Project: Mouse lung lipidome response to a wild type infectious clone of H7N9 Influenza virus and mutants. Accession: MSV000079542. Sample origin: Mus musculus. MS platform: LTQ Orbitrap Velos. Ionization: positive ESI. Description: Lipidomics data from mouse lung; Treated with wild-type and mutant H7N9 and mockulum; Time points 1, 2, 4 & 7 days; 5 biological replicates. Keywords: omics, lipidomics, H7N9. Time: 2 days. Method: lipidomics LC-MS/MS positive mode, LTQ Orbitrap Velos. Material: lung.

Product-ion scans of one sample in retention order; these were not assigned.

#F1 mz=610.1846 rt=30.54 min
149.045 16
167.056 4
221.084 26
225.043 3
239.095 13
266.999 4
281.051 14
285.010 30
299.062 18
344.977 5
355.070 100
400.985 11
415.037 10
418.996 7

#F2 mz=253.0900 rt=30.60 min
82.979 3
141.188 3
151.131 5
165.843 3
168.976 11
177.088 6
179.222 10
189.097 4
192.873 10
195.046 46
197.125 15
207.241 21
209.880 4
211.026 100
217.152 24
225.216 5
235.143 95
236.164 4

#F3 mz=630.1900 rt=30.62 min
267.254 20
341.367 76
342.368 22
343.325 26
345.331 22
355.000 25
373.143 32
549.403 40
551.706 19
567.414 64
571.745 32
572.637 21
579.385 19
585.442 56
594.795 44
611.706 43
612.604 100
613.539 70

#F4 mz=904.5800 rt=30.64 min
341.332 16
463.291 10
603.626 20
605.410 20
620.130 30
621.555 9
648.357 10
719.782 19
764.583 9
817.607 100
818.659 13
844.637 13
845.528 20
859.453 14
868.718 10
874.335 8
886.431 32
887.777 29

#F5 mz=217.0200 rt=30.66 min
89.032 2
99.092 4
105.069 7
147.118 4
155.029 80
157.086 75
157.984 4
158.934 10
161.166 7
173.075 72
175.228 23
175.935 100
177.031 6
185.114 12
189.040 3
194.001 3
199.138 75
200.082 12

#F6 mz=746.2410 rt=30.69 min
184.017 40
237.013 71
281.084 11
311.140 13
355.036 100
371.111 73
429.085 24
445.110 11
503.125 8
603.678 10
605.512 26
669.172 13
682.574 13
683.262 28
703.506 9
727.721 8
728.671 40
729.610 14

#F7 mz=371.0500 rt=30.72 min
116.968 15
159.015 3
192.898 2
195.036 100
268.950 8
310.998 10
329.008 11
353.044 4
355.070 2
371.055 6

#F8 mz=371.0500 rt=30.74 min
111.004 6
128.956 27
146.974 23
194.964 20
237.103 2
241.042 29
259.116 100
259.818 3
268.747 5
294.943 9
310.927 7
325.185 2
328.952 78
329.837 3
352.282 3
353.041 22
354.097 2
355.040 74

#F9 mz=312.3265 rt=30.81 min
166.190 7
180.211 9
219.163 6
238.104 5
239.251 7
240.776 7
252.108 12
253.206 13
254.271 9
255.166 6
256.280 8
267.231 48
268.097 9
270.814 14
276.301 27
277.137 7
294.232 100
295.185 36

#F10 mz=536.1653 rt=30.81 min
147.066 4
149.045 64
167.056 16
221.084 11
223.064 9
225.043 7
239.095 6
281.051 74
283.031 2
299.062 100
326.966 8
341.018 9
344.977 34
355.070 3
359.029 13
415.037 17

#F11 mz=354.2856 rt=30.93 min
103.035 100
175.051 70
266.976 10
309.194 5
336.407 11
337.221 30

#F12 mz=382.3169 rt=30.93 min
103.076 100
119.071 4
128.078 3
185.955 4
208.172 4
267.082 5
323.227 12
364.215 5

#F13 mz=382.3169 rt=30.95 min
103.043 100
151.174 2
175.070 44
197.129 3
217.063 2
269.158 2
322.720 6
323.388 7
324.265 3
337.203 23
341.238 3
346.359 6
364.226 26
365.328 8

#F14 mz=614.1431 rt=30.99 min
355.131 5
356.251 8
357.119 24
358.072 10
359.043 15
415.251 5
505.196 10
515.495 4
551.420 13
568.515 6
569.422 6
578.480 15
579.097 100
581.089 4
595.647 7
596.464 30
597.154 87
598.106 4

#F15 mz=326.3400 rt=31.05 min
163.155 9
175.058 15
242.252 4
250.982 100
251.916 4
253.000 3
263.063 3
266.155 6
267.238 9
280.326 3
281.276 23
284.240 15
290.229 4
291.287 3
294.245 3
298.307 3
308.286 38
309.196 31

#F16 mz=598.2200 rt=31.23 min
357.055 3
371.079 11
372.104 10
373.088 31
505.210 8
520.323 11
521.127 100
521.881 4

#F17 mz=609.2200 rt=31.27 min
195.097 22
265.299 18
267.287 23
355.211 58
379.324 19
409.321 16
532.277 20
533.405 16
545.552 25
546.618 15
549.293 19
551.403 49
555.556 17
563.691 47
564.495 27
590.701 51
591.500 100
592.411 28

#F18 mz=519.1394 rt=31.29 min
103.900 3
147.066 7
149.045 86
167.056 13
172.128 3
221.085 17
223.064 6
225.043 6
239.096 6
281.051 86
296.690 3
299.062 100
326.966 8
341.019 10
344.977 38
359.030 14
415.036 18
496.476 3

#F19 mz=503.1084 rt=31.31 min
147.066 7
149.045 100
167.056 21
221.084 20
239.095 10
281.051 61
299.062 77
326.966 13
341.018 14
344.977 46
359.029 21
415.037 38

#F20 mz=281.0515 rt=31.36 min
104.994 11
113.043 4
123.029 4
143.036 4
185.205 4
205.174 10
207.164 10
219.266 4
221.172 13
222.981 5
235.123 18
237.045 4
239.115 9
240.052 4
245.257 14
263.149 100
264.077 19
281.052 6

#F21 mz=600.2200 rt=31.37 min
372.118 4
373.043 17
374.053 11
375.027 18
507.079 6
521.365 3
522.215 13
523.100 100
582.092 2

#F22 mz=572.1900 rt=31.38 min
372.167 2
373.145 12
374.146 5
375.101 13
487.094 2
497.497 2
509.460 3
512.797 4
521.860 7
523.098 100
524.069 2
527.260 6
553.535 2
554.434 14
555.478 7
563.252 3

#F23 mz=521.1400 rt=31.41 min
281.030 22
282.027 12
283.004 30
503.459 4
505.078 100

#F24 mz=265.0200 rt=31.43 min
137.069 4
147.077 7
149.062 11
153.058 6
163.175 4
167.177 4
177.196 5
189.232 4
191.230 3
201.162 4
205.077 12
207.216 7
219.137 5
223.220 5
229.205 15
246.195 11
247.158 100
248.127 6

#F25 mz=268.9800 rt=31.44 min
123.041 4
173.194 4
175.120 3
177.151 4
185.080 3
187.034 9
193.190 3
205.233 4
209.176 7
213.152 12
223.196 3
227.066 4
233.155 20
233.784 3
237.292 3
241.235 5
251.158 100
252.204 6

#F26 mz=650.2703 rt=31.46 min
183.978 11
293.320 13
371.110 14
465.428 28
466.339 10
477.148 21
519.100 48
539.028 25
555.115 18
572.910 12
574.574 15
587.373 35
590.225 14
592.456 11
605.655 45
614.098 18
632.448 100
633.559 12

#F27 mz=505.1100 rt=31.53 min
149.045 100
150.044 11
151.042 30
167.056 24
221.085 11
281.052 33
282.052 10
283.049 30
299.062 40
300.063 18
301.059 46
328.966 10
343.016 9
344.977 15
345.976 10
346.974 40
361.026 16
417.036 34

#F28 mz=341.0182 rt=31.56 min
91.058 3
95.086 3
109.102 3
285.010 5
324.987 96
341.018 100

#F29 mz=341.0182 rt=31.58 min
139.089 10
169.066 9
193.225 10
209.113 9
267.261 29
278.193 11
281.218 60
283.048 20
284.257 7
285.241 24
295.221 14
299.280 13
305.216 26
322.316 23
323.262 100
324.834 69
325.925 39
327.023 8

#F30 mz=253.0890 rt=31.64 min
109.029 3
123.141 7
141.072 3
153.186 3
161.101 5
168.868 10
177.117 9
179.213 3
189.111 3
193.060 18
195.075 63
197.102 10
207.242 14
210.944 90
217.245 20
225.128 3
225.860 5
235.151 100

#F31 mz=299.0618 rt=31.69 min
200.066 54
212.238 57
217.109 100
235.118 68
237.841 48
249.040 73

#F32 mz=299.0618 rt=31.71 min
161.028 7
182.848 12
187.104 12
199.032 42
207.140 13
211.120 12
221.280 15
225.118 11
227.214 8
239.109 31
241.166 19
254.205 10
255.141 8
263.324 16
266.973 7
281.103 100
282.135 20
283.029 47

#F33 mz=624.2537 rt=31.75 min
220.980 45
295.113 36
369.194 25
431.178 30
439.367 100
459.156 17
519.237 36
533.135 21
543.488 34
561.516 92
566.524 16
578.191 18
579.406 44
580.579 17
588.648 14
605.728 43
606.456 93
607.285 91

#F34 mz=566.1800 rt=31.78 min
104.107 39
160.997 7
178.047 6
184.073 100
185.009 7
205.055 6
478.007 7
482.784 7
549.644 8

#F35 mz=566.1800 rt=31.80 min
183.995 8
223.024 9
281.062 23
297.130 11
299.086 16
371.102 6
372.014 5
431.097 6
503.184 17
505.353 8
506.501 7
507.559 3
508.391 4
521.039 100
547.618 14
548.333 46
549.286 12
550.048 4

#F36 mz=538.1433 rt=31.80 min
104.107 58
149.045 88
150.043 11
151.042 32
167.055 17
223.065 13
281.051 63
282.052 25
283.049 72
299.062 89
300.062 34
301.059 100
343.017 10
344.976 12
346.974 36
361.027 21
415.039 11
417.035 64

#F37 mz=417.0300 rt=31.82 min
165.162 3
187.954 4
280.164 3
314.688 3
328.964 28
341.907 4
344.976 20
345.976 11
346.974 100
398.810 4
417.035 82

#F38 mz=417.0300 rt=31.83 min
125.118 6
197.060 5
286.203 6
326.879 10
328.008 16
328.952 100
329.972 5
335.175 5
342.103 5
343.121 12
354.221 6
357.144 8
358.860 7
371.411 29
372.312 38
399.184 45
400.119 6
401.034 9

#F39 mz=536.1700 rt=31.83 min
147.066 4
149.045 62
167.056 14
221.084 13
223.064 10
225.043 6
239.095 7
281.051 77
299.062 100
326.966 8
341.018 11
344.977 29
355.071 3
359.029 15
415.037 31

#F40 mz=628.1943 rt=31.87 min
203.118 5
223.087 5
269.212 6
341.273 100
342.288 31
355.146 6
371.123 16
445.168 4
505.255 5
521.264 3
553.559 3
565.360 7
568.391 3
583.811 4
593.300 5
609.874 4
610.570 16
611.462 10

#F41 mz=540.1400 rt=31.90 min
225.094 7
282.060 2
283.060 2
284.202 4
312.346 2
433.077 3
441.420 2
477.423 13
479.356 4
482.449 2
495.436 9
496.126 2
497.186 2
505.205 2
507.195 23
522.223 20
523.120 100
523.750 6

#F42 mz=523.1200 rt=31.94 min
222.991 36
223.989 19
224.966 28
280.987 57
282.012 26
283.072 100
283.907 13
285.007 11
296.995 17
299.041 45
300.098 16
301.057 22
460.355 10
477.450 18
504.487 35
505.198 90
506.298 11
507.082 56

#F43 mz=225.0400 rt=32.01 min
141.095 2
151.185 2
165.083 3
179.150 6
183.126 12
188.993 4
207.145 35
209.006 100
209.826 2

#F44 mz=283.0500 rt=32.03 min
104.992 1
227.046 1
265.254 1
266.021 1
267.016 1
283.049 100

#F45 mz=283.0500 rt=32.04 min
115.080 3
123.103 4
177.160 10
184.889 6
195.171 3
213.157 4
221.092 5
222.129 3
223.139 12
225.070 8
227.168 16
237.220 6
241.118 7
247.230 18
248.209 5
264.269 6
265.196 100
267.021 51

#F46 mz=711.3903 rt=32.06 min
341.314 6
425.780 9
467.458 5
549.417 10
567.539 5
575.534 6
587.505 16
613.523 20
624.462 6
630.457 6
637.463 7
648.745 6
651.382 12
652.642 9
653.457 100
655.331 8
667.444 6
693.606 22

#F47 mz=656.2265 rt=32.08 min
207.002 11
222.990 22
297.066 7
355.064 39
371.101 100
371.909 3
389.040 5
429.078 8
431.083 6
445.037 44
503.115 10
579.267 4
593.122 45
599.414 10
600.410 7
611.226 3
638.627 7
639.605 4

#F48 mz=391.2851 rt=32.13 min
71.103 12
113.077 31
148.923 100
166.962 20
233.109 3
247.108 3
261.128 19
279.077 98
373.225 6

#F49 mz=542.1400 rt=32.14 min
283.035 6
340.356 5
408.335 5
443.484 7
461.244 10
478.371 6
479.425 40
483.659 5
495.426 10
496.513 11
497.353 33
499.345 5
506.317 12
507.410 40
523.565 14
524.388 39
525.225 100
527.878 5

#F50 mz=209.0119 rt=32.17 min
95.097 7
109.073 4
111.098 3
113.107 4
123.065 3
125.023 4
135.964 3
146.962 3
149.058 11
151.097 9
153.071 9
163.110 11
167.154 6
173.213 7
191.048 89
192.975 100
193.978 8
194.860 6

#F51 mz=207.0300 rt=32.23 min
107.027 6
109.121 10
111.121 10
121.095 3
123.095 14
125.075 26
129.981 5
135.179 4
137.167 12
147.127 22
149.052 15
161.190 11
166.031 6
189.135 100
189.959 4
192.999 40
196.040 4
204.067 51

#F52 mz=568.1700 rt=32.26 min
224.100 4
225.162 4
279.246 6
283.212 8
298.172 19
300.921 19
348.947 5
355.101 5
371.135 25
425.384 6
452.089 6
505.202 4
508.437 4
519.224 50
521.465 4
523.041 100
523.671 8
550.383 22

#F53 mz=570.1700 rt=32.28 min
297.213 12
299.190 12
311.279 13
371.230 11
373.250 12
385.345 26
483.353 33
485.193 10
489.410 25
507.313 42
512.248 23
521.234 72
524.514 26
525.221 100
535.388 14
551.776 18
552.521 94
553.533 68

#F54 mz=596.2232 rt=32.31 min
281.131 4
297.282 3
355.146 6
371.072 43
445.159 3
491.222 3
503.267 5
515.510 3
519.114 100
520.083 5
533.510 8
538.445 3
551.596 6
577.774 2
578.528 7
579.493 21

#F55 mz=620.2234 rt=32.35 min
339.274 16
425.971 20
447.101 10
527.974 9
539.415 13
555.418 27
557.353 22
559.990 32
564.481 10
574.620 13
575.575 29
576.426 16
584.638 23
585.368 21
601.668 42
602.597 78
603.516 100
612.661 15

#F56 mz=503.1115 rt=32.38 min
147.066 8
149.045 100
167.056 23
221.085 20
225.044 2
239.095 10
281.052 75
299.062 95
326.966 12
341.019 13
344.977 46
359.029 20
415.037 38

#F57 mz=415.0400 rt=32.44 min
175.103 5
287.298 4
301.246 5
326.935 100
328.020 24
338.254 7
341.144 35
352.389 18
355.199 18
357.222 6
369.266 22
370.314 20
371.251 5
373.414 9
396.474 10
397.282 27
398.374 10
399.372 4

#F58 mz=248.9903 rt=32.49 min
71.034 5
109.000 12
123.066 7
135.032 6
151.027 7
161.059 15
173.189 13
176.112 30
189.159 15
190.236 6
192.058 9
193.149 8
203.869 5
205.063 21
206.176 5
207.060 46
208.039 63
231.205 100

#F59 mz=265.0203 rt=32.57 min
123.159 5
135.116 5
149.082 7
163.213 7
165.113 8
177.138 4
181.186 5
205.128 9
206.028 4
207.031 19
209.116 11
219.124 7
223.176 8
229.184 8
237.081 6
246.306 7
247.148 100
247.883 12

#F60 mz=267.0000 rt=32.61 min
99.045 6
111.113 7
123.115 9
155.074 5
169.058 15
175.162 7
179.135 6
193.118 6
197.186 5
207.206 9
209.049 16
211.087 28
221.207 14
225.155 14
231.152 17
239.282 8
249.137 100
250.034 5

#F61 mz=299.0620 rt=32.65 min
162.963 6
167.032 6
185.039 6
197.232 8
199.014 25
211.131 10
221.172 9
225.145 8
239.075 34
240.974 5
243.226 6
253.274 26
254.218 12
263.241 15
281.227 100
282.191 19
283.105 80
283.992 15

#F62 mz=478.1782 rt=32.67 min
123.118 7
127.034 6
141.126 8
183.996 7
237.088 60
371.085 84
390.189 9
393.156 7
404.334 7
415.321 10
417.688 8
429.145 20
433.296 100
443.306 6
459.455 14
460.430 84
461.219 35
462.301 6

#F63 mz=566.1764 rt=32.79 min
153.087 5
222.836 12
235.181 5
281.017 10
297.078 23
298.972 21
371.132 12
372.174 22
452.262 5
489.252 6
503.195 14
508.482 11
520.063 7
521.169 100
530.104 16
547.623 4
548.402 26
550.288 7

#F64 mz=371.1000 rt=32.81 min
116.968 15
118.984 2
159.015 3
192.898 2
195.036 100
267.000 2
268.950 8
285.010 15
310.997 10
329.008 10
353.044 4
355.071 16

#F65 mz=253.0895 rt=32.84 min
59.077 40
125.135 3
137.149 4
151.148 3
153.073 5
169.076 7
177.061 5
179.201 4
183.158 3
193.128 18
195.018 69
197.232 11
207.233 13
211.050 82
212.008 4
217.118 13
221.246 3
235.186 100

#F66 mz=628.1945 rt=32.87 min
203.135 4
267.284 3
269.248 3
341.342 100
342.386 20
343.257 5
371.128 12
415.241 3
445.258 3
485.365 3
564.658 3
571.523 3
572.444 4
583.365 5
593.338 11
609.798 7
610.686 12
611.531 8

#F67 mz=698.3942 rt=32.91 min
369.151 26
396.434 17
429.244 16
518.352 20
523.443 23
533.177 17
574.587 26
592.853 16
600.561 75
624.409 17
635.532 78
639.429 17
640.578 45
652.813 23
653.485 100
663.506 16
680.508 82
681.381 66

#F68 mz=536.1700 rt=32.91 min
147.066 4
149.045 47
167.055 12
221.085 12
223.064 10
225.044 3
239.095 6
281.051 76
297.083 3
299.062 100
326.967 4
341.018 9
344.976 17
359.029 16
415.037 56
503.108 6

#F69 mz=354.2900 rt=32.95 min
103.040 100
174.971 78
266.922 34
285.046 3
309.150 3
336.261 9
337.191 38

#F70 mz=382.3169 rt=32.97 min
103.076 100
115.883 6
120.866 6
121.089 8
128.885 6
150.086 7
184.073 6
204.246 6
210.191 7
226.223 7
250.219 8
382.315 11

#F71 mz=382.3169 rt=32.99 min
103.061 100
175.067 46
222.276 2
319.322 3
322.178 8
323.298 2
324.313 3
337.358 17
340.236 3
347.375 3
364.273 32
365.365 14

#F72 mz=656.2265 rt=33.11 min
206.941 7
222.967 26
297.037 6
355.052 32
371.048 100
389.068 5
429.121 7
431.013 15
445.061 38
447.083 9
448.195 8
449.175 20
450.166 13
593.058 38
637.553 5
638.578 9
639.510 5
640.221 5

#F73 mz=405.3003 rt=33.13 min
99.106 32
113.152 14
127.083 21
141.089 41
148.952 62
247.146 100
261.067 33
265.193 16
275.154 24
279.204 13
289.095 77
293.299 8
307.112 12
342.024 19
360.186 13
387.285 51
388.166 7
405.298 23

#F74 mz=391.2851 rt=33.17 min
71.094 11
113.048 29
148.946 89
166.968 16
260.972 24
275.176 2
278.041 2
279.108 100
289.234 2
373.329 5
